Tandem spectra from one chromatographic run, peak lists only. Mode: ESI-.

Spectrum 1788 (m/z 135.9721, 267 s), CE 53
65.0147, 30; 66.0099, 13; 66.0179, 29; 67.0132, 8
80.9654, 8; 91.9872, 8; 91.9935, 15; 92.0262, 36
93.0234, 21; 93.0296, 100; 107.0101, 4; 135.9724, 48

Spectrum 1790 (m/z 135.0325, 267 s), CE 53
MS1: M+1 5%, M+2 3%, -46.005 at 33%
56.9155, 7; 66.0351, 20; 91.9925, 13; 92.0265, 9
93.0468, 100; 102.0462, 7

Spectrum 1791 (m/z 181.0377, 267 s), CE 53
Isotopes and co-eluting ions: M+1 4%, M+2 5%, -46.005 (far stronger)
65.0145, 31; 66.0098, 16; 91.9875, 15; 91.9941, 18
92.0262, 100; 101.0263, 4; 106.0302, 5; 117.1154, 5
135.0327, 56

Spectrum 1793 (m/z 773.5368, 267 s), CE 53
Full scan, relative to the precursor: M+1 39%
64.9762, 4; 78.9595, 100; 91.9933, 9; 152.9977, 8
279.2339, 9; 281.2520, 5; 283.2632, 6; 341.3294, 4
382.0734, 4; 533.4219, 5; 773.5432, 29

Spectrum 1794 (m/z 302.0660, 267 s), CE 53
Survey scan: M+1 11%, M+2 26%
89.9213, 43; 91.9876, 63; 91.9929, 100; 128.1435, 48
214.1076, 51; 223.0796, 45

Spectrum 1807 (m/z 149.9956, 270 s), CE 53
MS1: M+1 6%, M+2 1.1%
91.9912, 43; 106.0057, 48; 111.8798, 31; 149.9955, 100

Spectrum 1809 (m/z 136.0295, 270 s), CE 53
65.0145, 32; 66.0100, 11; 66.0179, 34; 67.0069, 4
67.0133, 6; 91.9883, 5; 91.9946, 6; 92.0263, 35
93.0234, 24; 93.0297, 100; 107.0335, 4; 134.0211, 3

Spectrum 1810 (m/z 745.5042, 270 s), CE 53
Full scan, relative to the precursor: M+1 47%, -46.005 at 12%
78.9594, 100; 91.9921, 16; 152.9974, 4; 255.2340, 7
279.2324, 12; 745.5094, 25

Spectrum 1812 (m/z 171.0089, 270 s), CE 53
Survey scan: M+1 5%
65.0146, 34; 91.9887, 30; 91.9936, 22; 92.0262, 100
135.0327, 73

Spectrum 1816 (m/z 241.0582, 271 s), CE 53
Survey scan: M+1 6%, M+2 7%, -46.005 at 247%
55.9845, 35; 91.9892, 48; 91.9939, 63; 92.0263, 80
105.0204, 100

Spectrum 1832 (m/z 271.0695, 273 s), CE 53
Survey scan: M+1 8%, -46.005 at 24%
65.0146, 43; 66.0098, 15; 72.9868, 4; 91.9885, 19
91.9949, 12; 92.0262, 100; 106.9002, 6; 135.0324, 52

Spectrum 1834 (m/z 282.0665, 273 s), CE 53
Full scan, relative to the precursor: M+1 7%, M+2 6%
65.0146, 22; 90.1018, 21; 91.9932, 100; 92.0264, 91
135.0327, 43; 150.9723, 17; 226.9761, 21

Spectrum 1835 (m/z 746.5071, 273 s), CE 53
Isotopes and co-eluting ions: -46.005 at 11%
78.9595, 100; 126.1235, 5; 129.0127, 6; 262.0904, 6
279.2331, 8; 555.0268, 5; 746.5089, 24

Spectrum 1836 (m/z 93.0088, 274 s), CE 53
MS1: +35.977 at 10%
65.0147, 100; 73.0256, 54; 93.0104, 99

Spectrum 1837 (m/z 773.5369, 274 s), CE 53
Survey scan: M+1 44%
57.0647, 5; 68.0755, 6; 78.9595, 100; 115.8929, 6
242.0247, 7; 279.2356, 8; 439.2151, 8; 447.8476, 6
627.8813, 7

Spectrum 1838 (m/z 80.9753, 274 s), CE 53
50.4647, 97; 53.3022, 100; 64.5858, 92; 65.3028, 88

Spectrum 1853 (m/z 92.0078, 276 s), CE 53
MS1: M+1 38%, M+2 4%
50.9190, 77; 59.0395, 94; 68.3012, 90; 85.6870, 100
86.7608, 93

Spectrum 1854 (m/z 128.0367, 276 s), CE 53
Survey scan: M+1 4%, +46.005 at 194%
61.0868, 11; 67.9943, 12; 91.9910, 19; 128.0364, 100

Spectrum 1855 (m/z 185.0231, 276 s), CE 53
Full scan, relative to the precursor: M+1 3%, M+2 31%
59.9628, 25; 68.9961, 100; 91.9900, 72; 123.0485, 25

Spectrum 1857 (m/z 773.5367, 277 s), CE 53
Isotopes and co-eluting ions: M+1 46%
78.9594, 100; 91.9910, 39; 173.0023, 5; 303.2438, 6
360.3597, 6

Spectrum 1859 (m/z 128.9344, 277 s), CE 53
60.4842, 23; 62.1805, 25; 64.7066, 23; 84.9438, 100
88.4952, 23; 88.8184, 23; 91.9905, 76

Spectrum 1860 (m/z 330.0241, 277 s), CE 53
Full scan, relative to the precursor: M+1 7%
68.9958, 100; 80.0029, 27; 85.8732, 34; 91.9897, 66
109.9970, 28; 154.0933, 35; 225.0199, 31

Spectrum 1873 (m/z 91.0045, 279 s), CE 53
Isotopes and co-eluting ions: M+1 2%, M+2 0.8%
56.9602, 100; 64.0453, 98; 69.0600, 100

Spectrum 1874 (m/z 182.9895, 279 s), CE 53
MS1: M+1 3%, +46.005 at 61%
68.9959, 100; 112.9871, 25

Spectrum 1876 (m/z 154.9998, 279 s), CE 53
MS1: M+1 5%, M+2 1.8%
55.0188, 100; 91.9169, 17; 91.9897, 35; 100.0258, 18
121.1161, 18; 155.0002, 43

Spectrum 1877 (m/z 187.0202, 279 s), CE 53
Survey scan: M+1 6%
58.0298, 98; 91.9903, 100; 101.2980, 66; 121.2417, 49

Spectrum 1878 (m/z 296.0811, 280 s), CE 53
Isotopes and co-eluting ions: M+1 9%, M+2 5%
91.9909, 100; 94.0215, 42; 123.0601, 43; 146.0295, 51

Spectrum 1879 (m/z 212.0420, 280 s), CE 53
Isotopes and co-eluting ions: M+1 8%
61.9884, 100; 68.4971, 3; 76.3911, 3; 80.9349, 3
148.2437, 4; 178.6380, 4

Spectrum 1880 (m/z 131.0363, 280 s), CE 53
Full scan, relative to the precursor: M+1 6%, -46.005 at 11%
59.2300, 53; 59.8016, 52; 68.5012, 61; 91.9912, 100

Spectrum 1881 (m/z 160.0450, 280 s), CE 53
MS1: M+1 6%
53.5671, 41; 61.6948, 43; 63.1194, 38; 64.1053, 43
70.7161, 35; 75.7879, 43; 79.8562, 43; 87.0863, 45
91.9915, 100; 96.8489, 42; 117.8119, 41; 153.6882, 52

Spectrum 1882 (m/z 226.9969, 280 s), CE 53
71.9757, 78; 91.9938, 82; 168.1092, 100; 215.8052, 89

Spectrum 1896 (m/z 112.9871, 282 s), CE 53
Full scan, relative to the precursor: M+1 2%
68.9959, 100; 112.9872, 4

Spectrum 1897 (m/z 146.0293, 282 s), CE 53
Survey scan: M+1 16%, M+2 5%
52.9674, 42; 58.9961, 100; 91.9923, 68; 146.0295, 94

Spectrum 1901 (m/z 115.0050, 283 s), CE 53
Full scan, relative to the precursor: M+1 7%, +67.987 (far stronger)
51.9891, 56; 54.0112, 47; 72.0618, 69; 91.9892, 100
91.9939, 100

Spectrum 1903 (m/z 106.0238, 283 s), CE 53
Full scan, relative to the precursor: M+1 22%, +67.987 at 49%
57.0263, 18; 58.9424, 24; 73.9969, 34; 75.0403, 23
106.0239, 100

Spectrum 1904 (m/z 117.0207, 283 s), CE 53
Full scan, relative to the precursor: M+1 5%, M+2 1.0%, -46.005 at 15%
50.9491, 73; 61.8968, 100; 79.0209, 86; 111.0151, 85

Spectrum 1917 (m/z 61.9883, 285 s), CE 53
61.9884, 100

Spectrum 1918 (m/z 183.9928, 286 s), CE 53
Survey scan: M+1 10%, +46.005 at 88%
68.9959, 100; 69.9994, 48; 112.9870, 10; 113.9903, 15
161.1056, 4

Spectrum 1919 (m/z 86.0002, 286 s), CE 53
50.5962, 5; 51.6211, 4; 58.4020, 5; 59.3966, 5
62.3884, 5; 86.0003, 100

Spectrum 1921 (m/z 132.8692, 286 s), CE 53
57.0283, 8; 68.9959, 100; 91.9902, 24; 115.0053, 18
132.8692, 96

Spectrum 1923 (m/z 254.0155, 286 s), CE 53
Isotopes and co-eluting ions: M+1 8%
60.5241, 5; 61.9883, 100; 66.7358, 4; 84.9846, 5
117.7367, 5; 177.4062, 6

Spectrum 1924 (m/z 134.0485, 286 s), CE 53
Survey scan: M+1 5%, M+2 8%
52.3457, 24; 63.3657, 24; 91.9927, 37; 107.0380, 38
132.2009, 28; 134.0492, 100

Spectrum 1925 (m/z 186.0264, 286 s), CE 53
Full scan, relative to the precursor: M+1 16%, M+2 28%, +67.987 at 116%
63.9460, 37; 73.0927, 33; 83.0569, 34; 91.9909, 100
119.1589, 45; 141.0391, 38

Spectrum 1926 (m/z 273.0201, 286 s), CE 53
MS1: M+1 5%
55.8942, 15; 55.9482, 15; 62.0898, 16; 65.0745, 19
68.9957, 100; 89.0251, 35; 91.9888, 41; 91.9942, 28
108.1266, 17

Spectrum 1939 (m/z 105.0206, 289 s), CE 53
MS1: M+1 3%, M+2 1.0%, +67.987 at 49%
59.0138, 12; 72.9934, 37; 75.0091, 30; 105.0207, 100

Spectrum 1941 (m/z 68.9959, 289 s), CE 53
50.4106, 100

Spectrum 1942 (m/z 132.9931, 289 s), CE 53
68.9958, 100; 71.0141, 13; 78.9347, 8; 91.9912, 24
99.0893, 8; 115.0049, 15

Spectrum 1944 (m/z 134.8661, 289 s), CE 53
65.0145, 39; 66.0098, 16; 89.0252, 5; 92.0263, 100
106.0298, 4; 133.0170, 4; 134.8670, 16

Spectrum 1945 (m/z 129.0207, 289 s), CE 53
72.9933, 17; 76.0345, 16; 84.9437, 100; 91.9920, 23

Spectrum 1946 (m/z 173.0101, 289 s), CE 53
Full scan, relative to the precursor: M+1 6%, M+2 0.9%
58.0297, 69; 69.9450, 38; 88.0413, 60; 91.9912, 100
100.0129, 41; 108.9765, 39

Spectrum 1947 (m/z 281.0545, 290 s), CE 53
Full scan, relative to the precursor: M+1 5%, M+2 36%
69.7294, 83; 75.5499, 79; 91.9925, 100; 110.6267, 99
153.2376, 76; 177.3835, 89; 183.3740, 81

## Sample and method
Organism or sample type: Mus musculus
MS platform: Thermo Q Exactive Orbitrap
Preparation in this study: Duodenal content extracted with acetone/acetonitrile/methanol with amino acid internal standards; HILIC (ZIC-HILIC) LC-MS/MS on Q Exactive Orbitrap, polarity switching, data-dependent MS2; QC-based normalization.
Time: 4 h after injection
Material: duodenum intestinal content
Treatment: vehicle (saline)
Sample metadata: sample source: Intestinal content; treatment group: Vehicle
Data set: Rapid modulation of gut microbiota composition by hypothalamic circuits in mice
